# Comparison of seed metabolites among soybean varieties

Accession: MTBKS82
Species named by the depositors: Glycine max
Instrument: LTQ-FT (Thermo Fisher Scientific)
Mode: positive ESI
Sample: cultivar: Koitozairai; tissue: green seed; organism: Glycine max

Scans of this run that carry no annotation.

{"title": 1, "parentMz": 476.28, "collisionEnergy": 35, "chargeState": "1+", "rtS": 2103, "Mz": [335.30, 336.30, 458.20], "y": [1000, 146, 33]}

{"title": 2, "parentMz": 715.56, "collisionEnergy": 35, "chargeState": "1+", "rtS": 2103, "Mz": [696.41, 697.43, 534.44, 573.51, 535.39, 574.60, 552.04, 575.65, 516.55], "y": [1000, 312, 156, 84, 42, 41, 40, 33, 13]}

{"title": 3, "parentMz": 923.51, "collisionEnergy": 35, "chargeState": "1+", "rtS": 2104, "Mz": [423.35, 581.44, 725.18, 566.83, 405.35, 599.38, 365.36, 743.15, 567.51, 424.41], "y": [1000, 572, 481, 372, 238, 147, 104, 103, 92, 71]}

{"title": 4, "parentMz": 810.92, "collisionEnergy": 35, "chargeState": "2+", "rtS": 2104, "Mz": [736.65, 680.13, 737.61, 666.16, 722.69, 788.13, 1164.61, 1221.72, 1165.67, 1065.56], "y": [1000, 695, 206, 198, 188, 187, 167, 134, 122, 116]}

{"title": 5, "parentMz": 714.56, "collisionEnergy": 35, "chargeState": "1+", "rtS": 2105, "Mz": [696.36, 534.43, 573.52, 574.50, 516.55, 552.21], "y": [1000, 153, 111, 39, 28, 15]}

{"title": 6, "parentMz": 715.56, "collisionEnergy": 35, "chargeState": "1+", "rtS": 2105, "Mz": [696.40, 697.45, 534.40, 573.48, 535.45, 552.12, 574.59, 575.55, 516.53], "y": [1000, 342, 191, 104, 47, 39, 37, 31, 16]}

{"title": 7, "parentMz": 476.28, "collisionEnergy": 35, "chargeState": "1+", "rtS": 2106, "Mz": [335.32, 336.39, 458.18], "y": [1000, 161, 37]}

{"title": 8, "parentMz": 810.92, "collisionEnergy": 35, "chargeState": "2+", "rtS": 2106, "Mz": [736.64, 679.86, 680.51, 737.71, 1164.70, 722.73, 666.15, 788.15, 1165.68, 1221.63], "y": [1000, 384, 263, 194, 169, 165, 125, 109, 103, 96]}

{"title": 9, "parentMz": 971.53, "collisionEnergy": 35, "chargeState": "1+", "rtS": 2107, "Mz": [825.09, 581.43, 423.31, 469.13, 645.15, 663.03, 405.31, 627.30, 633.08, 365.51], "y": [1000, 999, 817, 365, 299, 180, 126, 117, 74, 65]}

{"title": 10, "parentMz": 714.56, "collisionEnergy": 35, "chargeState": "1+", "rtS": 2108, "Mz": [696.38, 534.42, 573.49, 574.60, 516.53, 551.91], "y": [1000, 177, 139, 39, 28, 14]}

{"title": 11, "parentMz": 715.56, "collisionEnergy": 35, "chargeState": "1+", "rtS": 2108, "Mz": [696.45, 697.44, 534.45, 573.50, 574.47, 575.52, 535.57, 552.20, 516.51, 517.68], "y": [1000, 326, 176, 122, 45, 43, 38, 35, 16, 12]}

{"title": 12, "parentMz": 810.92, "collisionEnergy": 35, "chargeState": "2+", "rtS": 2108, "Mz": [736.45, 737.30, 679.95, 680.63, 788.18, 1164.62, 722.65, 666.70, 665.89, 1165.64], "y": [1000, 986, 782, 524, 290, 285, 248, 209, 208, 189]}
